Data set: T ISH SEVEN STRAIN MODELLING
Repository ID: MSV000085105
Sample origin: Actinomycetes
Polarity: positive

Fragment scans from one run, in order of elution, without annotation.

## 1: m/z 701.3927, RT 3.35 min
ProductMz    Intensity
-------------------------
267.9808     13
304.9732     14
330.0302     12
447.1028     13
473.0582     16
500.0641     14
529.9045     13
539.9741     12
544.1102     15
640.3032     12
644.0130     166
644.0775     12
645.0114     16
701.3961     999

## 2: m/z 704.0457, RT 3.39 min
ProductMz    Intensity
-------------------------
281.1341     68
285.0632     65
321.1164     62
350.9143     64
402.9011     58
444.0858     68
485.0242     61
602.0178     172
622.0438     88
623.0148     59
644.0117     999
645.0225     85
685.9853     64
701.3961     62

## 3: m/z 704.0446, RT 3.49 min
ProductMz    Intensity
-------------------------
182.0262     55
217.1000     56
230.9839     78
295.9859     66
311.0739     64
368.1470     148
480.1357     64
582.0478     64
622.0455     110
644.0112     999
645.0129     238
646.0162     58
685.9874     56
701.4023     99

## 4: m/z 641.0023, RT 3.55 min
ProductMz    Intensity
-------------------------
336.9672     94
355.9706     103
361.1042     107
455.9944     95
456.9943     107
457.1739     103
487.8775     134
515.9828     111
519.9622     122
582.0181     97
582.0495     157
602.0221     999
603.0358     157
640.9992     130

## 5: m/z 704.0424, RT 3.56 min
ProductMz    Intensity
-------------------------
241.1118     55
258.9028     78
288.1452     57
313.0054     55
322.9896     63
414.9136     55
507.8000     61
511.2298     64
544.9883     59
622.0282     64
637.9529     75
644.0061     999
645.0276     150
685.9894     60

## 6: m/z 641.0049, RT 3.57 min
ProductMz    Intensity
-------------------------
253.0975     307
260.9850     207
293.0456     263
294.9478     199
340.9672     275
358.9927     227
366.1202     283
370.2336     211
393.9553     255
407.1128     211
415.2707     259
486.8287     382
582.0263     231
602.0434     999

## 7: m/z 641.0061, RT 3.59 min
ProductMz    Intensity
-------------------------
181.0343     163
233.1270     129
243.0570     134
257.0891     124
325.9998     122
336.2785     231
349.1992     122
404.9194     158
492.9222     127
507.2728     154
518.0209     144
518.9724     132
582.0119     229
602.0222     999

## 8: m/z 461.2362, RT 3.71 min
ProductMz    Intensity
-------------------------
157.0008     65
171.1195     74
208.1018     81
219.0062     105
228.1080     87
233.0938     87
242.0423     74
274.9553     79
287.1436     74
304.9554     73
305.1495     79
309.9201     70
356.1986     62
461.2359     999

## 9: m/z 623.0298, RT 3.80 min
ProductMz    Intensity
-------------------------
287.9496     56
331.9521     105
351.9578     106
393.9697     215
413.9782     133
415.9712     146
455.9856     193
457.9819     57
475.9908     234
477.9905     391
540.0066     999
541.0129     101
558.0169     315
623.0335     938

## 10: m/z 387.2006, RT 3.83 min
ProductMz    Intensity
-------------------------
115.9589     97
144.0770     77
158.0196     70
174.0190     67
196.0686     75
223.0819     73
225.0479     67
242.8911     100
245.0656     85
251.1038     72
257.0629     69
290.0053     75
342.0095     69
387.1989     999

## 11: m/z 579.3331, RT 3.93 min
ProductMz    Intensity
-------------------------
133.0943     83
158.9116     82
171.0109     112
200.0211     87
201.0132     67
267.0963     83
293.0538     92
303.1456     78
321.1254     86
359.9134     88
393.1521     65
458.9119     67
577.3231     107
579.3293     999

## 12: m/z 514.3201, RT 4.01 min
ProductMz    Intensity
-------------------------
109.1086     44
110.1050     61
125.0975     37
143.1084     33
187.1376     34
197.1152     48
215.1296     999
216.1333     190
217.1362     42
259.1514     107
288.9185     34
303.1768     43
378.9769     33
424.3635     36

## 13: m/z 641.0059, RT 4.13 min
ProductMz    Intensity
-------------------------
190.9586     135
208.9686     185
217.0403     198
233.1143     170
249.0748     185
257.1465     198
377.1855     215
401.0211     140
561.9661     143
572.9047     145
582.0192     188
602.0181     999
603.0530     213
639.3448     208

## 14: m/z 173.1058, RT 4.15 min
ProductMz    Intensity
-------------------------
105.0677     64
120.0612     52
126.9379     82
128.1068     49
130.0649     87
131.0748     71
145.0820     74
146.0840     83
158.0787     106
171.0787     65
171.1029     50
173.1049     999

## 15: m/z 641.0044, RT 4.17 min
ProductMz    Intensity
-------------------------
219.0148     232
239.1247     165
246.0207     159
285.0160     191
330.1564     162
330.2135     173
412.9088     162
470.9642     194
582.0208     256
602.0287     999
618.0054     191
623.1450     197
637.9669     256
641.0073     241

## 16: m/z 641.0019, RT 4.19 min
ProductMz    Intensity
-------------------------
135.0054     236
177.1166     200
253.1536     299
269.1302     246
335.1643     243
414.8245     222
421.4364     324
526.9758     222
539.9956     232
602.0256     732
637.3906     577
638.3807     999
639.3116     264
639.3817     563

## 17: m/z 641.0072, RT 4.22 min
ProductMz    Intensity
-------------------------
209.9710     212
215.1130     168
262.0410     190
338.1514     144
363.0683     174
370.1165     146
377.0312     174
458.9434     163
548.9012     163
563.0071     152
602.0251     999
603.0174     450
625.2852     168
638.1197     138

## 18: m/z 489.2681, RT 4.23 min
ProductMz    Intensity
-------------------------
209.1341     50
216.0910     48
235.0435     50
237.0304     53
241.1407     49
277.9612     53
285.0878     49
287.1589     104
295.9827     49
331.1166     53
395.0401     49
405.0167     48
481.2806     49
489.2658     999

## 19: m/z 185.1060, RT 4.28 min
ProductMz    Intensity
-------------------------
103.0567     71
107.0537     140
129.0701     60
130.0686     66
141.0749     76
143.0674     169
146.0938     69
156.0713     72
167.0754     170
168.0835     187
169.0722     220
181.0739     108
183.0954     115
185.1085     999

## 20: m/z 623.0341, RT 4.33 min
ProductMz    Intensity
-------------------------
331.9557     126
351.9618     131
393.9715     247
413.9788     166
415.9766     143
455.9890     188
457.9847     94
475.9967     249
477.9904     367
540.0099     999
541.0078     112
558.0219     346
621.3541     511
623.0401     964

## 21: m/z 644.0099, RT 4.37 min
ProductMz    Intensity
-------------------------
154.9195     85
205.0412     84
229.1457     999
230.1306     130
255.1535     93
273.1536     227
274.1376     73
317.1927     84
347.1728     76
405.2668     85
601.9584     81
602.0095     136
602.0503     102
603.0675     100

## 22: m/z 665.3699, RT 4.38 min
ProductMz    Intensity
-------------------------
111.0426     25
184.9774     23
215.1290     27
229.1390     28
335.1765     21
345.2115     24
381.1621     28
463.2356     25
539.9985     23
558.0208     27
618.8774     23
622.0246     161
623.0215     49
665.3693     999

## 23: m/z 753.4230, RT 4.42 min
ProductMz    Intensity
-------------------------
105.0351     41
216.0470     42
221.0148     43
263.0784     45
275.0985     38
331.9198     37
354.9899     43
463.1078     43
481.0655     38
495.9134     41
536.2136     43
612.0089     37
622.0330     70
753.4180     999

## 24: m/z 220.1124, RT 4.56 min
ProductMz    Intensity
-------------------------
140.0433     45
141.9294     64
160.1008     42
177.1062     41
188.0646     48
190.9606     47
192.0657     43
194.1011     49
204.0822     142
205.0897     123
205.1508     46
206.0604     43
218.0934     77
220.1150     999

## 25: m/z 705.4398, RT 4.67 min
ProductMz    Intensity
-------------------------
148.9240     77
256.1192     81
279.0184     93
279.0380     91
308.2254     90
315.0461     78
315.1756     83
336.2299     79
337.2080     77
622.0139     77
644.0075     396
645.0080     75
659.3829     95
705.4308     999

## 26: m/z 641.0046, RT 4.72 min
ProductMz    Intensity
-------------------------
222.8865     538
227.1709     368
237.1499     456
255.1581     999
288.1102     428
323.9487     373
344.1986     368
398.2404     346
415.0728     456
430.9864     351
560.3644     351
582.0215     478
602.0197     549
607.3593     637

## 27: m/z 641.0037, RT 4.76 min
ProductMz    Intensity
-------------------------
162.0523     340
190.1084     319
193.0492     241
219.0115     237
221.0565     306
237.0232     280
389.9845     293
414.8350     293
434.0596     280
518.0275     245
538.2128     336
583.0148     396
601.9567     293
602.0262     999

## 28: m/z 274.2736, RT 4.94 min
ProductMz    Intensity
-------------------------
102.0882     149
106.0816     272
125.0958     146
139.0904     97
145.0981     105
155.0841     88
168.0888     88
181.0826     80
210.0676     96
215.0499     96
230.2458     223
235.1158     80
256.2591     999
257.2578     137

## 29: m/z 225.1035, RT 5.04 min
ProductMz    Intensity
-------------------------
169.0771     497
170.0840     62
180.0828     32
181.0214     33
181.0844     40
182.0888     40
183.0585     40
185.0698     45
195.0889     36
205.0708     66
206.0833     699
207.0909     999
208.0946     182
225.1041     787

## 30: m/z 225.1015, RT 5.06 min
ProductMz    Intensity
-------------------------
169.0754     350
170.0783     49
180.0781     41
182.0832     22
183.0559     43
192.0630     21
205.0758     55
206.0819     859
207.0887     999
208.0921     170
225.0996     616

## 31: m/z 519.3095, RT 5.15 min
ProductMz    Intensity
-------------------------
143.9312     16
145.1020     13
171.1390     22
223.0484     13
234.9870     13
277.1021     18
280.2609     19
323.2269     20
357.2771     12
378.8678     13
393.0640     21
399.8709     12
517.3331     13
519.3146     999

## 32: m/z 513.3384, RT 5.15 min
ProductMz    Intensity
-------------------------
117.0704     35
133.0853     32
171.1375     426
212.0970     35
243.1322     40
247.9606     34
254.0653     32
260.0805     34
304.9204     29
312.8652     32
316.1323     29
323.2552     51
353.9100     39
513.3375     999

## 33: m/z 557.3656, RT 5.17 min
ProductMz    Intensity
-------------------------
117.0634     17
133.0843     24
171.1376     338
172.1369     41
207.0803     19
233.1014     15
237.1249     17
243.1143     20
265.0042     14
301.9392     14
306.1883     14
337.1995     15
505.7401     13
557.3680     999

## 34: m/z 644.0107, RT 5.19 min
ProductMz    Intensity
-------------------------
133.0807     73
164.9152     66
171.1396     401
323.2584     999
324.2643     502
333.1697     84
341.0791     74
414.9414     70
428.1203     71
464.1755     68
500.3265     68
527.4028     68
602.0090     147
644.0062     251

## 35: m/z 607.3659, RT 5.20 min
ProductMz    Intensity
-------------------------
95.0683      61
101.0583     67
139.0938     92
139.1112     128
149.1331     84
153.1251     63
167.1487     63
178.9698     71
229.1551     82
279.2326     72
323.2588     850
324.2563     225
358.9528     64
607.3669     999

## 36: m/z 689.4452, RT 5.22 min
ProductMz    Intensity
-------------------------
121.1008     10
133.0837     16
171.1373     33
183.0337     10
215.1700     10
323.2597     138
324.2675     26
325.2643     10
416.9113     10
602.0244     16
628.9691     10
687.4115     12
687.4536     11
689.4453     999

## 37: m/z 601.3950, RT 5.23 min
ProductMz    Intensity
-------------------------
121.1044     26
135.0785     22
137.0948     17
169.1582     17
177.1338     20
189.1082     19
231.0159     18
323.2532     79
331.1172     20
418.8038     27
455.2594     18
587.0486     20
599.3912     52
601.3929     999

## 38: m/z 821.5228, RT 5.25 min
ProductMz    Intensity
-------------------------
136.0646     21
171.1368     23
172.1025     25
283.0005     20
316.8555     29
323.2250     33
323.2592     154
324.2642     58
342.9313     21
424.8819     24
444.9370     23
611.0535     21
819.5013     25
821.5261     999

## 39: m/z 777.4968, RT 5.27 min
ProductMz    Intensity
-------------------------
132.0862     15
135.0869     12
135.1149     14
157.0716     13
164.9256     12
179.1241     12
290.9536     12
323.2610     106
324.2692     25
325.2646     31
774.4734     13
775.4714     25
775.5767     23
777.4968     999

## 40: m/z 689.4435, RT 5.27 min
ProductMz    Intensity
-------------------------
171.0251     34
323.2228     36
323.2582     309
383.2479     43
408.2184     33
409.1627     37
468.9769     34
470.2049     39
549.4883     34
575.0245     34
622.0201     58
687.3884     42
687.4293     175
689.4479     999

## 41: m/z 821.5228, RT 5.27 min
ProductMz    Intensity
-------------------------
114.0987     36
127.9997     27
163.1485     26
190.0347     27
197.1501     29
244.2052     24
247.0316     27
274.8892     28
323.1959     24
323.2603     175
324.2666     63
425.1942     26
819.4518     28
821.5247     999

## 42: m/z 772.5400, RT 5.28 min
ProductMz    Intensity
-------------------------
131.0735     51
150.0529     67
186.1232     53
197.1425     56
235.1277     66
253.1356     54
305.2119     50
307.2628     53
321.2552     66
323.1929     96
323.2596     999
324.2624     229
325.2602     80
644.9962     52

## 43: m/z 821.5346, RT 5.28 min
ProductMz    Intensity
-------------------------
132.9707     35
195.1270     41
232.9204     31
274.8829     40
323.2620     251
324.2628     32
334.9630     31
399.0207     30
440.7596     32
503.9524     33
560.2375     40
742.8474     29
819.5050     33
821.5305     999

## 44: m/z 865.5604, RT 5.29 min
ProductMz    Intensity
-------------------------
164.9217     50
175.0968     56
195.1385     54
273.2361     53
292.8911     55
300.8207     49
323.2650     200
324.2323     65
324.2604     67
335.1912     53
375.2243     66
378.8933     59
652.9708     54
865.5576     999

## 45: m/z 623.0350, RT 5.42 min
ProductMz    Intensity
-------------------------
289.9440     71
331.9534     124
351.9601     93
393.9709     229
413.9763     166
415.9727     181
455.9869     195
457.9833     70
475.9940     264
477.9888     420
540.0057     999
541.0121     129
558.0153     317
623.0320     773

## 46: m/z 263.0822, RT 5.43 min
ProductMz    Intensity
-------------------------
107.0843     38
140.0499     288
141.0501     35
167.0637     700
168.0653     62
177.0568     34
177.1032     34
177.1530     34
185.0717     999
186.0724     226
195.0531     32
213.0684     49
214.0668     67
217.1667     37

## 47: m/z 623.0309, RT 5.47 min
ProductMz    Intensity
-------------------------
289.9447     97
331.9537     143
351.9597     82
393.9697     214
413.9758     156
415.9720     146
455.9889     201
457.9823     68
475.9954     259
477.9897     356
540.0065     999
541.0078     123
558.0178     300
623.0330     833

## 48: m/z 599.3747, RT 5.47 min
ProductMz    Intensity
-------------------------
142.9315     41
275.0028     50
282.9507     33
287.1445     31
291.0857     30
301.0666     34
309.1095     31
309.2787     30
311.2560     33
321.2599     40
323.2651     30
337.2483     34
461.2542     36
599.3755     999

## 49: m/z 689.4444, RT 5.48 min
ProductMz    Intensity
-------------------------
139.0573     28
177.0676     24
265.2781     28
274.0640     30
293.1842     28
309.2777     40
321.2289     36
328.9911     25
437.1725     29
447.2228     27
454.2047     28
629.3804     28
687.4230     999
689.4472     427

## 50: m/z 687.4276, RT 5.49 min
ProductMz    Intensity
-------------------------
190.9527     14
194.9918     15
219.0574     17
251.2424     14
321.2482     13
322.2362     22
323.2596     116
324.2629     34
325.2609     20
545.9661     14
569.4009     17
638.9705     14
685.3749     20
687.4275     999

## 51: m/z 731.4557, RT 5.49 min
ProductMz    Intensity
-------------------------
155.1098     21
249.1028     19
279.2272     22
321.2408     33
323.2569     131
324.2797     21
340.2761     24
461.1550     20
538.0619     18
565.6099     22
727.4442     20
729.3746     19
729.4177     25
731.4546     999

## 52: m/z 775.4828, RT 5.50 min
ProductMz    Intensity
-------------------------
131.0839     39
164.9199     38
181.1685     25
203.9998     33
261.2248     23
296.2305     29
305.2426     38
321.2402     37
323.2567     67
324.2639     43
397.1643     30
657.4574     27
658.4706     25
775.4821     999

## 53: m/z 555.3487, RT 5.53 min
ProductMz    Intensity
-------------------------
136.0645     150
147.0848     118
211.1488     133
270.1386     142
272.1206     164
285.0054     129
296.1696     161
307.1374     124
309.2796     122
319.0790     118
324.2710     118
342.1362     150
346.1286     161
555.3495     999

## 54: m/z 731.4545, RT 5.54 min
ProductMz    Intensity
-------------------------
109.0997     25
142.9317     23
177.1120     44
278.2130     27
316.9810     21
323.2594     226
324.2607     64
325.2695     20
339.1794     22
350.1468     21
400.2544     24
419.2214     30
613.4405     51
731.4556     999

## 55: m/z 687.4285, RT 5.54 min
ProductMz    Intensity
-------------------------
136.9278     43
173.1390     61
185.0732     45
234.0180     42
321.2681     43
323.2612     409
324.2637     61
325.2762     83
330.8764     41
433.9910     45
526.1895     44
539.9932     42
585.8957     43
687.4296     999

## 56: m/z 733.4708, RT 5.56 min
ProductMz    Intensity
-------------------------
133.0840     35
155.0684     33
164.9195     35
187.1111     38
278.2135     44
285.1757     33
307.2735     46
324.2611     60
369.9086     34
494.1404     38
516.3178     33
674.4315     34
731.4537     199
733.4684     999

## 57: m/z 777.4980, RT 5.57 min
ProductMz    Intensity
-------------------------
186.9106     58
240.0057     67
242.9488     63
243.2189     80
275.1178     59
323.2588     192
324.2579     151
373.1069     65
464.2570     61
501.0493     50
503.0013     55
611.1829     62
775.4781     304
777.4943     999

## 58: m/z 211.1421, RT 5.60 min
ProductMz    Intensity
-------------------------
103.0524     121
105.0702     69
165.0701     412
166.0771     269
167.0790     77
169.0777     273
178.0795     76
179.0833     999
180.0915     598
181.0999     330
182.1017     76
183.1523     75
193.0748     284
211.1412     76

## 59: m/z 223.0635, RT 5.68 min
ProductMz    Intensity
-------------------------
115.0507     213
120.0828     251
145.0660     326
146.0640     195
149.0265     248
151.0329     315
169.0331     209
169.0773     294
171.0154     276
172.9544     213
190.9973     563
207.0332     999
207.0826     379
209.0090     383

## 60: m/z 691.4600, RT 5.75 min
ProductMz    Intensity
-------------------------
99.0454      78
108.8829     47
133.0858     39
144.0456     49
171.1120     39
212.0985     41
241.1326     39
315.9650     38
319.2303     41
326.2776     54
446.2573     39
479.8879     38
688.4378     39
691.4608     999
